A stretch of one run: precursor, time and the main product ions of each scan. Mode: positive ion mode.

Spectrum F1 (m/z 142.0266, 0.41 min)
STRONG, >10%: 56.943 72.937 90.948 98.060 113.964 124.938 131.974
WEAK, <10%: 84.960 96.044 108.958 114.967 126.024 126.092 142.028

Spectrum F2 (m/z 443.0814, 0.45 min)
STRONG, >10%: 152.057 175.002 307.043 308.046
WEAK, <10%: 137.046 159.028 159.077 174.039 175.119 176.006 177.000 291.070 306.080 309.042

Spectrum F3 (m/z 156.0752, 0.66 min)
STRONG, >10%: 97.008 106.992 110.071 125.003
WEAK, <10%: 72.938 74.931 78.998 83.060 95.060 111.075 113.965 127.045 132.979

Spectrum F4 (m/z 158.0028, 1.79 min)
STRONG, >10%: 55.935 90.948 97.008 106.992 113.964 125.003 125.961 128.951 135.946 146.961 153.956
WEAK, <10%: 88.968 114.128 131.974

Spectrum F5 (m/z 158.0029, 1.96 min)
STRONG, >10%: 55.935 90.948 97.008 106.992 113.964 125.003 125.961 128.951 135.946 146.961 153.956
WEAK, <10%: 72.937 88.968 131.974

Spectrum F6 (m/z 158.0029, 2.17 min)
STRONG, >10%: 55.935 97.008 106.992 113.964 125.003 128.951 131.974 135.946 146.961 153.956
WEAK, <10%: 72.937 88.968 90.948 125.961

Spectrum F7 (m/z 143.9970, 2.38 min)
STRONG, >10%: 84.960 99.044 100.112 102.970 121.966 122.019
WEAK, <10%: 56.965 62.929 71.049 97.008 103.956 120.024 120.981 127.039

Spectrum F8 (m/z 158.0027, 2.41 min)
STRONG, >10%: 55.935 97.008 106.992 125.003 128.951 135.946 146.961 153.956
WEAK, <10%: 72.937 88.969 90.948 113.964 125.961 131.975

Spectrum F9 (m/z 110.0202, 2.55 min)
STRONG, >10%: 87.004 88.004 96.009
WEAK, <10%: 56.965 72.937 77.999 79.018 86.006 88.023 97.010

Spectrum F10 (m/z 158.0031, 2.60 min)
STRONG, >10%: 55.935 97.008 106.992 125.003 128.951 135.946 146.962 153.956
WEAK, <10%: 72.937 88.968 90.948 113.964 125.961 131.974

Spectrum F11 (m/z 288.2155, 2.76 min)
STRONG, >10%: 90.977 97.012 133.103 168.140 170.084 191.091 202.056 209.103 216.071 220.937 225.152 226.129 244.139 272.134

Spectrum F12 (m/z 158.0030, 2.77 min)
STRONG, >10%: 55.935 97.008 106.992 125.003 128.951 135.946 146.962 153.956
WEAK, <10%: 72.937 88.968 90.948 113.964 125.963 131.976

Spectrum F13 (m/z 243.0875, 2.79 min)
STRONG, >10%: 172.090 173.093 198.070 200.086 216.081 217.084
WEAK, <10%: 174.105 190.099 218.096

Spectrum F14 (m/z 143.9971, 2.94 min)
STRONG, >10%: 84.960 99.044 100.112 102.970 121.966 122.019
WEAK, <10%: 62.929 71.049 88.023 97.008 103.956 120.024 120.981 127.039

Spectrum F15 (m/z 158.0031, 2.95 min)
STRONG, >10%: 55.935 97.008 106.992 113.964 125.003 128.951 135.946 146.962 153.956
WEAK, <10%: 72.937 88.969 90.948 125.961 131.975

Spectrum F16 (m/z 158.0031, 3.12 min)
STRONG, >10%: 55.935 97.008 106.992 125.003 128.951 135.946 146.962 153.958
WEAK, <10%: 72.937 88.968 90.949 113.964 125.961 131.974

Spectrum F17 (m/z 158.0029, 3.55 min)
STRONG, >10%: 55.935 88.969 97.008 106.992 125.003 125.961 128.951 135.946 146.961 153.956
WEAK, <10%: 72.937 90.949 113.964 131.975

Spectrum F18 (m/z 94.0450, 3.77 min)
STRONG, >10%: 71.029 72.028 80.035
WEAK, <10%: 67.055 81.034 91.002 92.000

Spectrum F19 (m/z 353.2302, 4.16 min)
STRONG, >10%: 91.055 93.070 95.087 111.045 129.056 133.103 185.099 317.215 319.231 353.229
WEAK, <10%: 101.060 109.102 157.103 299.204

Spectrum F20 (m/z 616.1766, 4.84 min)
STRONG, >10%: 498.150 557.163 558.166 616.177
WEAK, <10%: 499.154 543.149 559.170

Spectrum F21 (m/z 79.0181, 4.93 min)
STRONG, >10%: 56.965 67.510 76.515
WEAK, <10%: 58.505 60.045 63.998 72.938 79.022

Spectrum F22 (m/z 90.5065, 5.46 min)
STRONG, >10%: 57.935 72.937 87.004 88.004 89.002
WEAK, <10%: 52.019 55.042 55.935 56.965 59.931 74.938 78.999 84.946 86.941

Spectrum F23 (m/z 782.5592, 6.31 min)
STRONG, >10%: 86.096 146.982 184.073
WEAK, <10%: 57.071 59.050 60.082 87.045 95.086 125.000 184.051 185.077 599.511

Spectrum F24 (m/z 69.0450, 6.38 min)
STRONG, >10%: 69.045
WEAK, <10%: 55.042

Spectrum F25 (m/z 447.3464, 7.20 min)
STRONG, >10%: 82.990 98.985 155.010 183.042
WEAK, <10%: 71.086 81.088 351.242 411.387

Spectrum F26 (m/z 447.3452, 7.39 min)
STRONG, >10%: 98.984 155.010 183.042
WEAK, <10%: 183.019 184.046

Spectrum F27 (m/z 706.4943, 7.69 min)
STRONG, >10%: 86.096 184.074 439.203 495.266
WEAK, <10%: 57.070 60.081 125.000 185.077 327.077 383.141 440.207 496.270 551.330 607.391

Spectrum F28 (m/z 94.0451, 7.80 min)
STRONG, >10%: 71.029 72.028 80.034 91.001 92.000
WEAK, <10%: 62.024 81.033

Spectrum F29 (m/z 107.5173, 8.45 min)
STRONG, >10%: 67.935 86.006 95.012 97.009
WEAK, <10%: 67.055 71.930 72.937 77.001 79.055 81.045 85.007 87.005 88.004 90.948

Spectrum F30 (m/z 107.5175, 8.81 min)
STRONG, >10%: 67.935 86.006 95.012 97.009
WEAK, <10%: 67.055 72.938 77.001 85.008 87.005 88.004

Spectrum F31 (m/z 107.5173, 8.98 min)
STRONG, >10%: 67.935 86.006 95.012 97.009
WEAK, <10%: 56.966 70.943 72.938 77.002 79.055 85.007 87.005 88.004

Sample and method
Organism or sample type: Mus musculus
Instrument: Q-Exactive
Preparation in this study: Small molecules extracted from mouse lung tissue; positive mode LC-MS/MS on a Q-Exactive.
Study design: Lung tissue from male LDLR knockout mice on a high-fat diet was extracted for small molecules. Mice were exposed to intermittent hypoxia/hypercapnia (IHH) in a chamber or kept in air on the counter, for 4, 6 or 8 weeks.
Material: lung tissue
Latitude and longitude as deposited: 32.84 N, 117.26 W
Treatment: intermittent hypoxia/hypercapnia (IHH)
Method: positive mode LC-MS/MS, Q-Exactive
Genotype: LDLR knockout
Time: 6 weeks
Medium: high-fat diet
Setting: In chamber
Dataset: Mouse Lung Tissue Extract
